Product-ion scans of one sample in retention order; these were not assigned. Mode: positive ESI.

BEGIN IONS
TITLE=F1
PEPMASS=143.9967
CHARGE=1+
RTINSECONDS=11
84.9597 100
122.0191 52
120.0235 45
102.9701 16
97.0075 11
121.9662 6
120.9811 4
102.9481 2
121.0275 2
104.0089 2
102.0131 2
56.9654 1
84.9379 1
END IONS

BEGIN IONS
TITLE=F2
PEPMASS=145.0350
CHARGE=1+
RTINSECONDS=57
122.0190 100
118.0648 18
84.9596 15
121.9661 7
97.0074 6
104.0087 4
102.9698 1
62.9294 1
78.9974 1
120.0239 1
END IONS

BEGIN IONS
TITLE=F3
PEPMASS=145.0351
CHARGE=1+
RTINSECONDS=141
122.0190 100
121.9660 13
84.9596 10
97.0075 8
104.0086 4
62.9294 3
128.0494 3
145.0352 2
78.9971 1
103.9554 1
102.9701 1
END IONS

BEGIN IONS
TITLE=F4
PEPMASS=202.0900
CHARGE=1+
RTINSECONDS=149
160.0754 100
202.0860 13
170.0598 10
161.0794 5
188.9194 2
END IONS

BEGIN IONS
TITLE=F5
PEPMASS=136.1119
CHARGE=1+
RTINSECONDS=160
136.1118 100
93.0698 73
107.0854 51
79.0543 44
67.0545 22
81.0699 18
91.0542 10
94.0730 10
108.0886 9
121.0883 6
55.0547 6
80.0578 5
69.0700 4
68.0578 2
END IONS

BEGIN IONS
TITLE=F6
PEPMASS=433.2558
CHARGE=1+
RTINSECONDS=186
433.2554 100
415.2458 24
86.0966 8
64.0967 3
66.9754 2
END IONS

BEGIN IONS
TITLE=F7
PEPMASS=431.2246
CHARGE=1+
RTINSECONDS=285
431.2254 100
421.4803 3
196.8347 3
273.0970 2
74.0739 2
END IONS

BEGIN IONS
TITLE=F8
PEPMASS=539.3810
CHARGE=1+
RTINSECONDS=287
539.3809 100
138.9303 7
83.9747 6
420.3932 6
END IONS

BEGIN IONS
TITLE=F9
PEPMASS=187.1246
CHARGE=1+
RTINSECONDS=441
187.1227 100
88.0218 22
122.9643 5
83.0855 5
51.9209 3
END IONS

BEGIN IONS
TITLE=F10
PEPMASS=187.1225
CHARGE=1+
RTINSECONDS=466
187.1223 100
88.0214 29
122.9646 15
145.9814 5
73.0652 3
91.1191 3
65.0784 3
END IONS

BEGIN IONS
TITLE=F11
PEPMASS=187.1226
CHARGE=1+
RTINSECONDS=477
187.1225 100
88.0215 21
122.9643 11
83.0855 3
153.8760 3
END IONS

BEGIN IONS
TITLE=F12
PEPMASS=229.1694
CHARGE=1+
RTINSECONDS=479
229.1691 100
202.0068 5
END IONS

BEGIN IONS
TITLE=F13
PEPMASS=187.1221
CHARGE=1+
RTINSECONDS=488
187.1223 100
88.0216 17
122.9643 11
145.9808 3
131.0858 3
83.9450 3
168.9234 2
146.1790 2
END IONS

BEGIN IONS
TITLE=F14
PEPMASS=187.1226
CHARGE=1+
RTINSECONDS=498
187.1225 100
88.0217 18
122.9647 10
64.9522 2
65.0676 2
END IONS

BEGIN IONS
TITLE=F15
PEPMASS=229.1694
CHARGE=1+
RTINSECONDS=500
229.1698 100
228.2321 23
228.1746 20
229.1456 6
229.0666 4
END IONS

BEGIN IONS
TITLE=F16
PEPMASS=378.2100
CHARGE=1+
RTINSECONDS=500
337.1824 100
355.1920 44
335.1675 41
338.1813 8
68.0811 4
END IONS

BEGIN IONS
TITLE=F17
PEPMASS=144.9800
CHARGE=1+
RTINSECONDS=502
121.9660 100
62.9294 19
103.9554 12
144.9823 4
END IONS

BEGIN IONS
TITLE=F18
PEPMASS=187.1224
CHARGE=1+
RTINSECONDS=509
187.1225 100
88.0213 10
122.9640 9
83.0853 2
145.9800 2
END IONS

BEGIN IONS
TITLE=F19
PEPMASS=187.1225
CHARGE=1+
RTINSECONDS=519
187.1224 100
88.0215 14
122.9642 8
145.9801 2
83.0855 2
123.9629 2
154.9530 1
63.9279 1
END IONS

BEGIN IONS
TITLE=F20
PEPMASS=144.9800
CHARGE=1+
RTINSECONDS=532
121.9660 100
62.9294 19
103.9554 14
144.9822 4
120.9646 2
END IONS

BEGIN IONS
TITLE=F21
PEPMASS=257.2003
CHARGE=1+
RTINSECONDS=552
257.2006 100
173.9877 6
87.9764 6
END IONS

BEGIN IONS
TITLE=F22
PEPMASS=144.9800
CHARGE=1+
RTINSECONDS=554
121.9659 100
62.9293 19
103.9554 12
144.9821 3
120.9646 2
END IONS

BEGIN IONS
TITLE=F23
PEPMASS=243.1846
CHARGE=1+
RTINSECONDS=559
243.1854 100
209.7663 5
73.9506 4
53.9942 3
END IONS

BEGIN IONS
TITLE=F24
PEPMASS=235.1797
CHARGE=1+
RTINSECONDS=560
235.1800 100
176.1432 10
END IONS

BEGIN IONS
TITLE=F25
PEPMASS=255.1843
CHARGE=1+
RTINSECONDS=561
255.1853 100
201.2157 7
153.9111 5
59.9656 4
END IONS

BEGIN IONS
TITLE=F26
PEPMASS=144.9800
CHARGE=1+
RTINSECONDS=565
121.9660 100
62.9294 21
103.9554 13
144.9821 5
120.9647 1
END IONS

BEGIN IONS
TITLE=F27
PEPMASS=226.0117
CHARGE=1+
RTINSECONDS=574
69.0702 100
83.0853 89
91.0542 81
82.9217 71
END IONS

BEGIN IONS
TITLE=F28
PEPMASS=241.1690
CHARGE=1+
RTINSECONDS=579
241.1697 100
96.6449 6
121.7789 5
93.5006 5
81.7953 5
76.2808 5
54.6628 4
66.0223 4
66.7534 4
67.5247 4
55.5666 4
END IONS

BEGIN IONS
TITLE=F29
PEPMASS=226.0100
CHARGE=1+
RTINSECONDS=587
91.0543 100
114.0196 75
END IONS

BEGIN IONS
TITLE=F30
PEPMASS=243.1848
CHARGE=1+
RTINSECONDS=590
243.1850 100
133.9734 7
226.3289 7
90.2543 6
66.3230 6
82.5920 6
108.8297 6
91.2042 6
64.5376 5
END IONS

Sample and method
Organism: Rattus
Mass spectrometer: Q Exactive
Preparation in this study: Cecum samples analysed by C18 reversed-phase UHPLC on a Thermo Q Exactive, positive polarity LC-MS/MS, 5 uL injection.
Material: cecum
Method: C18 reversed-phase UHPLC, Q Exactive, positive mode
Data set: SEED - Rat Cecum
Accession: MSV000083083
